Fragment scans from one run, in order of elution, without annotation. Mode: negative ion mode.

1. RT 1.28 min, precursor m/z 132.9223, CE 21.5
# m/e|RA
115.9194|999
132.9222|191
100.9323|89
116.9195|52
70.0693|32

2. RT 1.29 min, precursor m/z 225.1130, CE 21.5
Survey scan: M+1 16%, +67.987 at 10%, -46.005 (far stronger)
# m/e|RA
179.1069|999
225.1122|99
205.1038|78
181.1592|64
99.9245|23

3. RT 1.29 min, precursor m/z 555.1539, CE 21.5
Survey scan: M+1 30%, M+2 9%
# m/e|RA
158.9745|999
115.9194|273
100.9322|119
159.9752|45

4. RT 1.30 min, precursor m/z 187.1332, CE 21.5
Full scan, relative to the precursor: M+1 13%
# m/e|RA
187.1331|999
125.0959|284
141.1275|182
59.0122|43
159.8927|39
113.9249|32
116.9270|32
158.8923|28
115.9195|22
142.8971|21

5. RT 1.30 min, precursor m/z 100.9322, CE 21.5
# m/e|RA
100.9322|999
100.9246|384
99.9244|316
100.9024|9
101.0594|8
100.9660|6
100.8955|5

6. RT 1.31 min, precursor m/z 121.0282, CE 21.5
# m/e|RA
121.0282|999
70.9374|37
70.9416|25
94.0283|18

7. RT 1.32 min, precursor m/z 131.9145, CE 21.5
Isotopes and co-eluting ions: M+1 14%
# m/e|RA
115.9194|999
99.9243|112
100.9322|70

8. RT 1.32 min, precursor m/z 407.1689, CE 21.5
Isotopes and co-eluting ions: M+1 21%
# m/e|RA
112.9843|999
68.9942|45
322.8936|22

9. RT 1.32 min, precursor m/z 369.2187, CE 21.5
# m/e|RA
112.9843|999
305.8020|51
125.0457|50
150.1894|49
66.0051|48

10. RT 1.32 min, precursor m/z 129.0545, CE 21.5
# m/e|RA
99.9243|999
129.0545|860
84.9838|581
57.0332|314
67.0172|299
85.0281|264
101.0235|263

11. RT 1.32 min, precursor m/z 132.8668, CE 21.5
# m/e|RA
115.9194|999
100.9322|82
132.8667|82
116.9195|34

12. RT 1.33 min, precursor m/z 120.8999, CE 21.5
# m/e|RA
120.8998|999
85.0005|333
96.0957|299

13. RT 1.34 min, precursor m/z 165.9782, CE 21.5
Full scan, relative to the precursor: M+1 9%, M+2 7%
# m/e|RA
165.9781|999
70.0914|19
116.9273|19
70.0957|14
134.0059|11
136.8906|9
115.9192|5
121.9034|5

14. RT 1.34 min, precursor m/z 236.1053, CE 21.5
# m/e|RA
236.1053|999
192.1149|19
178.0403|18
103.9189|17
176.0248|15
218.0946|14
190.9283|6
199.8497|6

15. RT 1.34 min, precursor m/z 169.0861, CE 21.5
# m/e|RA
125.0959|999
169.0861|274
134.8934|119
125.0595|42
71.0487|28

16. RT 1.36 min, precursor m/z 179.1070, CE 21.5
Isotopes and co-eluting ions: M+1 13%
# m/e|RA
179.1069|999
69.8772|10

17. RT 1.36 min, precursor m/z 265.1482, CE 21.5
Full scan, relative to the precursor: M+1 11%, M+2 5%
# m/e|RA
265.1478|999
96.9584|13

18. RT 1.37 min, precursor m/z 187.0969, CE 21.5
# m/e|RA
187.0971|999
125.0959|527
141.1272|162
113.9249|73
159.8932|69
143.8976|59
59.0122|53
158.8921|46
99.9241|45
142.8967|43

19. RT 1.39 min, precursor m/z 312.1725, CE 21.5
# m/e|RA
312.1719|999
294.2155|124
171.1016|92
172.1048|82
139.1120|24
140.1152|20
163.8395|20
276.2067|14
186.1211|11
202.1152|11

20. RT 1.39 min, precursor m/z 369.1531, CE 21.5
# m/e|RA
112.9843|999
295.1812|191
320.7168|62
162.8931|60
336.1285|58
128.8556|57
68.9192|47

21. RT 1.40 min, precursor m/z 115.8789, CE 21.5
# m/e|RA
99.9244|999
70.4623|111

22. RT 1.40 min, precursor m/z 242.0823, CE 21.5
# m/e|RA
242.0821|999
112.9842|90
116.9271|60
199.8501|48
198.8642|37
115.9190|36
212.9109|34
118.8562|30
109.0130|29
203.0281|27

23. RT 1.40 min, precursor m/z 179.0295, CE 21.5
# m/e|RA
179.1069|999
179.0742|8
179.1397|6
179.1326|6
179.1861|5

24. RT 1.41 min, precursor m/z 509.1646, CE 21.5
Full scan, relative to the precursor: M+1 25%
# m/e|RA
112.9843|999
68.9943|84
69.9858|27

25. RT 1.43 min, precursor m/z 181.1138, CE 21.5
# m/e|RA
181.1127|999
136.9824|423
136.8709|88
92.9924|21
115.9196|19
112.9841|19
137.0595|12
137.0957|12
153.1920|9

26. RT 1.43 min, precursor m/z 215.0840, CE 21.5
# m/e|RA
59.0123|999
197.8566|601
120.9216|587
201.8666|547
183.8548|543
179.1060|454
125.8721|409
112.9842|408
199.8496|386
115.9201|359

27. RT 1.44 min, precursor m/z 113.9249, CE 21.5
# m/e|RA
113.9249|999
68.9943|210
69.9976|167
97.9299|125
57.0331|5
96.9377|5

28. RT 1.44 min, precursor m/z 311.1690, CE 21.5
# m/e|RA
311.1692|999
171.1018|216
293.2123|137
139.1117|48
201.1127|40
275.2020|27
185.1175|22
211.1335|12
193.1229|10
183.1019|8

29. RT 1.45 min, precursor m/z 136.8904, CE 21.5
# m/e|RA
136.8905|999
93.0331|115
99.9244|17
93.0673|10

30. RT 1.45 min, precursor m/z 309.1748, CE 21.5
# m/e|RA
291.1969|999
309.1734|524
171.1018|389
155.1067|333
193.1228|191
137.0960|189
209.1177|133
265.2169|68
247.2075|53
83.0487|35

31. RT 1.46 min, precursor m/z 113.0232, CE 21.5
# m/e|RA
68.9943|999

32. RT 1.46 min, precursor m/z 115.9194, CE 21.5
# m/e|RA
115.9194|999
99.9244|113

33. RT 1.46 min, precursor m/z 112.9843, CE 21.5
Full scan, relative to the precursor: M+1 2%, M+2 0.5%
# m/e|RA
68.9943|999
112.9842|88

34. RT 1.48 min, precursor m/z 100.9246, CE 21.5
# m/e|RA
100.9247|999
70.0699|71

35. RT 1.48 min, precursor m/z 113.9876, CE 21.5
# m/e|RA
68.9942|999
69.9976|863
68.9707|822
97.9299|802
113.9878|190
59.0121|33

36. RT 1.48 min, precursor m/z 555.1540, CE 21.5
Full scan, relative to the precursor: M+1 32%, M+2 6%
# m/e|RA
158.9745|999
115.9194|290
100.9322|94
159.9758|51
116.9197|25
509.2962|20

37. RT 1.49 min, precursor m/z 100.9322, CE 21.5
# m/e|RA
100.9322|999
100.9246|284
99.9244|262
100.9021|6
100.9656|6

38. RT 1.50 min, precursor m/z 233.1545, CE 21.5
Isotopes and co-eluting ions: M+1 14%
# m/e|RA
233.1544|999
129.0178|29
99.0070|20
111.0075|20
57.0329|12
83.0487|11
103.0385|9
145.0130|8
213.1877|7
102.0606|7

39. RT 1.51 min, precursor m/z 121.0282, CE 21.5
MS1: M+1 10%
# m/e|RA
121.0282|999
85.0210|15
61.8948|13

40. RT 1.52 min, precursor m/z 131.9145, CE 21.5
# m/e|RA
115.9194|999
99.9244|88
100.9321|63

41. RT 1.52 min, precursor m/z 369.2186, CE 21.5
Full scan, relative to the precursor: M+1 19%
# m/e|RA
112.9843|999
295.1822|96
68.9941|73
145.0511|51
64.9816|45

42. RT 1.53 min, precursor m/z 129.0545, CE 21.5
# m/e|RA
69.9438|999
99.9243|713
84.9838|460
85.0280|195
129.0542|188
115.9193|87
57.0330|81

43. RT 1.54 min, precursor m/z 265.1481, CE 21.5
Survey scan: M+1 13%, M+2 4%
# m/e|RA
265.1479|999
96.9585|14

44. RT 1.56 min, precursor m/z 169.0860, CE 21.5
# m/e|RA
125.0959|999
169.0859|307
125.0597|64
134.8929|36
97.0645|35
126.0995|26

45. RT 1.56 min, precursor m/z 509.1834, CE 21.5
# m/e|RA
112.9842|999
68.9942|81
70.0701|42
113.9875|22

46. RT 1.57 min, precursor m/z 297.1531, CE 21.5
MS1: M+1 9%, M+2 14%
# m/e|RA
297.1527|999
87.0071|18
220.7533|11
58.0905|8
184.8278|8

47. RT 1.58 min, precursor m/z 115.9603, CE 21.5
# m/e|RA
99.9243|999
69.7318|154

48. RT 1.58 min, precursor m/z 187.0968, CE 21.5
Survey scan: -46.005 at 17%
# m/e|RA
187.0970|999
125.0959|500
159.8926|126
113.9249|114
158.8921|88
71.0986|70
143.8981|69
141.1276|65
99.9244|58
142.8975|57

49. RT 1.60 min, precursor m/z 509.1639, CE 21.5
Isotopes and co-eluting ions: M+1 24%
# m/e|RA
112.9842|999
68.9943|73
69.9857|41

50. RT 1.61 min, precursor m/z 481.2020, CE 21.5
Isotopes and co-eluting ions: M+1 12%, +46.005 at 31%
# m/e|RA
481.2022|999
68.9602|257
68.9644|80
217.0939|15
130.8496|15
302.7841|14
130.9067|13
232.2888|13
204.9485|12
91.0181|12

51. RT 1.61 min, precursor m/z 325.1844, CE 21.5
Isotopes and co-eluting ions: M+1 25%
# m/e|RA
325.1843|999
68.9913|397
171.1018|92
162.0243|36
163.0331|24
175.8656|21
271.9321|20
150.0813|19
307.2253|19
81.0205|18

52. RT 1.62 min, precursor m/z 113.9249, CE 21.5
# m/e|RA
113.9249|999
68.9943|117
97.9299|116
69.9977|101

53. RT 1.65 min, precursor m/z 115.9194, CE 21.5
# m/e|RA
115.9194|999
99.9243|118

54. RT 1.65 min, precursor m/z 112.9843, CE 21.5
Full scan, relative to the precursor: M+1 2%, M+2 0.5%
# m/e|RA
68.9943|999
112.9842|96

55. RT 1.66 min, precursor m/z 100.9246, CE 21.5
# m/e|RA
100.9322|999
99.9244|259
100.9247|252
100.9626|6
100.8984|5

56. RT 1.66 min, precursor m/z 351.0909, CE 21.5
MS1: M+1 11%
# m/e|RA
131.9143|999
99.9244|402
351.0928|107

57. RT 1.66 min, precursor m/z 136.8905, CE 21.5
# m/e|RA
136.8906|999
93.0332|122
99.9242|16
52.0169|10

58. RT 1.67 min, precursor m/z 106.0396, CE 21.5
# m/e|RA
106.0395|999
89.9241|852
90.9369|627
67.9580|556
95.9520|541

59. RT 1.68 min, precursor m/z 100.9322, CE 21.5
# m/e|RA
100.9322|999
99.9243|230
100.9247|217
100.9664|7
100.9013|6

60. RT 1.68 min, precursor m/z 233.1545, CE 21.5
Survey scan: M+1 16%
# m/e|RA
233.1544|999
233.0459|9
233.1050|7
233.2036|6

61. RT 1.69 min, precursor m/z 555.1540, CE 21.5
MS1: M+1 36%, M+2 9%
# m/e|RA
158.9745|999
115.9194|295
100.9322|136
159.9753|46

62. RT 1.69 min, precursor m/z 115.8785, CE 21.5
# m/e|RA
99.9244|999
70.8317|100
115.8802|49

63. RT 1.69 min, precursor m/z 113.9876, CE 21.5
# m/e|RA
68.9943|999
97.9299|930
69.9976|827
70.0689|260
113.9878|176
70.0730|69

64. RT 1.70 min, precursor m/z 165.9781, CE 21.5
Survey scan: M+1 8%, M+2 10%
# m/e|RA
165.9781|999
134.0058|10
57.9743|7

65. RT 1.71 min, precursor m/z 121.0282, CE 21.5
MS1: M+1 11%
# m/e|RA
121.0282|999
94.0281|23
100.9245|23

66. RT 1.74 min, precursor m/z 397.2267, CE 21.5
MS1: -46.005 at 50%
# m/e|RA
397.2267|999
163.0325|59
99.0073|47
100.0106|21
379.1616|20
177.8816|15
85.9699|15
53.0054|14
304.9162|13
88.9546|12

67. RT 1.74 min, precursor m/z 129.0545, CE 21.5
# m/e|RA
99.9243|999
84.9838|467
84.9371|303
85.0276|242
129.0543|238
97.9302|125
84.8766|98

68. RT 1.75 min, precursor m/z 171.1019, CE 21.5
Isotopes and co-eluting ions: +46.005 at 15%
# m/e|RA
171.1018|999
127.0752|241
127.1114|55
115.9196|40
97.9306|34
69.0913|30
51.0722|28
109.0649|27

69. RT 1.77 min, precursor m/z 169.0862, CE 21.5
# m/e|RA
125.0959|999
169.0860|257
125.0595|54

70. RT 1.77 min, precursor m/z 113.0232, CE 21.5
# m/e|RA
68.9943|999

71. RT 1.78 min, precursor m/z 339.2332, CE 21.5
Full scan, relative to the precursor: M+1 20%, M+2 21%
# m/e|RA
339.2336|999
248.8256|59
268.9030|35
293.2142|33
266.9052|32
163.1120|28
180.1241|24

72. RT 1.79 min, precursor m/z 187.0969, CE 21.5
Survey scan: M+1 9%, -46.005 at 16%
# m/e|RA
187.0970|999
125.0960|495
68.9627|410
68.9585|123
159.8931|103
158.8921|85
113.9249|70
143.8981|59
142.8973|52
115.9196|45

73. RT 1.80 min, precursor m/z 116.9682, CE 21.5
# m/e|RA
99.9243|999
100.9245|201
116.9694|64

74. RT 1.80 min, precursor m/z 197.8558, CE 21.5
# m/e|RA
197.8559|999
153.0913|49
107.9632|24
174.2030|24
110.9414|23

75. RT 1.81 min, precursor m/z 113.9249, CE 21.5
# m/e|RA
113.9249|999
97.9299|107
68.9942|107
69.9976|102

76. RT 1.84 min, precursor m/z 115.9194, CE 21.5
# m/e|RA
115.9194|999
99.9243|114
70.3591|15

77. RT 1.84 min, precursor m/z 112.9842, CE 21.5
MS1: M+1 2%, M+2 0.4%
# m/e|RA
68.9943|999
112.9842|87

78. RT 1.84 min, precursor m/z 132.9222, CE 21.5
# m/e|RA
115.9194|999
132.9222|174
100.9321|89
116.9196|43

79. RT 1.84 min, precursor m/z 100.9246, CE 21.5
# m/e|RA
100.9321|999
99.9243|249
100.9247|239
100.8978|7
100.9626|6

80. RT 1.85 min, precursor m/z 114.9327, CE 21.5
# m/e|RA
114.9327|999
99.9243|825
97.9299|96
68.9942|48

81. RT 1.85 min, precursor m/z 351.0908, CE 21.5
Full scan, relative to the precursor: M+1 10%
# m/e|RA
131.9144|999
99.9244|358
351.0897|57

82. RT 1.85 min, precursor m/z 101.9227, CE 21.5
# m/e|RA
99.9244|999
101.9227|387
70.9550|24

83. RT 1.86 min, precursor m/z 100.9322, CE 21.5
# m/e|RA
100.9322|999
83.9293|5

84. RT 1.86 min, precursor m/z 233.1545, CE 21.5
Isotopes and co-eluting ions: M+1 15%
# m/e|RA
233.1544|999
233.1052|6
233.2039|6

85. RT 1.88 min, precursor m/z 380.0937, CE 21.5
# m/e|RA
116.9274|999
335.0942|957
144.9224|778
115.9193|683
100.9323|292
292.7370|230
99.9246|211
334.2593|180
116.9344|150

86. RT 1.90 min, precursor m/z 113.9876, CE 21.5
# m/e|RA
68.9943|999
97.9299|934
69.9976|765
113.9876|185

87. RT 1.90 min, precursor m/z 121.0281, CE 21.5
# m/e|RA
121.0282|999
94.0282|30

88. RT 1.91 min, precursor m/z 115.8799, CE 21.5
# m/e|RA
99.9243|999
115.8810|47

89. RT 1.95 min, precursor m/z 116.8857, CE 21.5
# m/e|RA
99.9243|999
100.9246|197
116.8878|64

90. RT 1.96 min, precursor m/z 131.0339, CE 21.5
# m/e|RA
113.9249|999
99.9244|277
87.0438|102
98.9377|69
131.0340|52
85.0643|30

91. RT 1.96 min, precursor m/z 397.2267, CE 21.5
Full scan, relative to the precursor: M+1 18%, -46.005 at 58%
# m/e|RA
397.2270|999
163.0325|161
177.8800|41
66.9231|40
60.0893|38
176.9575|38
185.8714|37
50.9891|36
60.0708|33

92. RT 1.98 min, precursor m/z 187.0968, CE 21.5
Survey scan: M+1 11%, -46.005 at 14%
# m/e|RA
187.0969|999
125.0959|497
69.9444|215
159.8929|88
113.9250|70
158.8922|55
143.8979|53
142.8969|44
99.9241|42
116.9271|34

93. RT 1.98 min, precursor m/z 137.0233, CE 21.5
# m/e|RA
93.0332|999
137.0232|772
99.9237|122
85.0135|86

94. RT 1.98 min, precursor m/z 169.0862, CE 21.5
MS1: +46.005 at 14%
# m/e|RA
125.0958|999
169.0861|294
126.0995|58
167.0303|35
136.1169|33

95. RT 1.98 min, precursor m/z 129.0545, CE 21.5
# m/e|RA
99.9243|999
84.9837|762
129.0544|327
84.9374|295
101.0229|292
97.9298|213
62.9086|187
100.9239|186
90.9586|169
114.9944|154

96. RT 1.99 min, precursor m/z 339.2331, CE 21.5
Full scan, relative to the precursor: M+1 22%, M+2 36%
# m/e|RA
339.2340|999
248.8257|87
163.1127|45
195.1979|41
293.2121|39
295.2303|36
128.9596|34
87.0427|33
167.2121|32
249.0130|31

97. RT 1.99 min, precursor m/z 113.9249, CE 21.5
# m/e|RA
113.9249|999
69.9976|123
97.9298|122
68.9942|119

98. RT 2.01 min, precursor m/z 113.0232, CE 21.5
# m/e|RA
68.9943|999

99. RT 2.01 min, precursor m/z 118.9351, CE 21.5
# m/e|RA
100.9244|999
99.9244|875
101.9229|823

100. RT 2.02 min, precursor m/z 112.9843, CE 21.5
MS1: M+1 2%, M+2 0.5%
# m/e|RA
68.9942|999
112.9842|96

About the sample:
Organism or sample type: Solanum lycopersicum
Mass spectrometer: Thermo Q Exactive Plus Orbitrap
Extract: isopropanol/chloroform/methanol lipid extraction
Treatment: hypoxia (48 h waterlogging)
Strain: Moneymaker
Method: C30 reversed phase, negative mode
Material: roots
This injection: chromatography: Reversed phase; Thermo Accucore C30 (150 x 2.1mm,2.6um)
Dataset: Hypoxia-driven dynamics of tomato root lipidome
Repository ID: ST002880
